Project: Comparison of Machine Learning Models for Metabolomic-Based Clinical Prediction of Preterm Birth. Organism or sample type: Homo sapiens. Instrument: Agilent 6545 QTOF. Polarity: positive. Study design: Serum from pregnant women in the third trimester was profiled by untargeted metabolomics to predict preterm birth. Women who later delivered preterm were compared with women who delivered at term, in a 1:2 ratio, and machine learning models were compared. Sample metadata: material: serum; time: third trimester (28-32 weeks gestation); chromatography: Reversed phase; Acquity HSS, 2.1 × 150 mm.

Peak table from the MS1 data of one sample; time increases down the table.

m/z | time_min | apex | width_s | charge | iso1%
115.076 | 3.36 | 8.0e2 | 4 | - | -
98.976 | 3.36 | 7.8e2 | 5 | - | -
263.021 | 3.36 | 7.7e2 | 4 | - | -
254.108 | 3.36 | 7.3e2 | 3 | - | -
133.047 | 3.36 | 7.3e2 | 4 | - | -
345.121 | 3.36 | 7.0e2 | 3 | - | -
547.202 | 3.36 | 6.7e2 | 2 | - | -
385.114 | 3.36 | 6.3e2 | 2 | - | -
264.038 | 3.36 | 6.0e2 | 5 | - | -
138.044 | 3.36 | 5.8e2 | 3 | - | -
282.132 | 3.36 | 5.4e2 | 8 | - | -
569.183 | 3.36 | 5.4e2 | 2 | - | -
167.997 | 3.37 | 2.2e3 | 4 | - | -
109.065 | 3.37 | 1.9e3 | 4 | - | -
124.042 | 3.37 | 1.1e3 | 4 | - | -
293.090 | 3.37 | 1.1e3 | 4 | - | -
277.116 | 3.37 | 9.8e2 | 9 | - | -
164.061 | 3.37 | 9.1e2 | 3 | - | -
105.016 | 3.37 | 8.9e2 | 5 | - | -
263.115 | 3.37 | 8.1e2 | 2 | - | -
89.531 | 3.37 | 6.7e2 | 4 | - | -
129.039 | 3.37 | 6.0e2 | 6 | - | -
201.044 | 3.37 | 7.0e2 | 4 | - | -
289.125 | 3.37 | 6.6e2 | 6 | - | -
269.031 | 3.37 | 6.1e2 | 4 | - | -
367.150 | 3.38 | 3.5e3 | 6 | 1 | 16
367.183 | 3.38 | 2.5e3 | 4 | 1 | 15
432.209 | 3.38 | 1.9e3 | 6 | 1 | 21
242.070 | 3.38 | 1.1e3 | 4 | - | -
334.174 | 3.38 | 1.1e3 | 3 | - | -
171.100 | 3.38 | 1.1e3 | 4 | - | -
408.160 | 3.38 | 5.8e2 | 2 | - | -
225.110 | 3.38 | 2.1e3 | 6 | - | -
425.188 | 3.38 | 1.3e3 | 2 | - | -
163.035 | 3.38 | 9.0e2 | 4 | - | -
275.084 | 3.38 | 8.2e2 | 4 | - | -
203.028 | 3.38 | 5.7e2 | 6 | - | -
211.144 | 3.39 | 2.1e3 | 3 | - | -
184.097 | 3.39 | 1.9e3 | 4 | - | -
395.178 | 3.39 | 1.8e3 | 4 | - | -
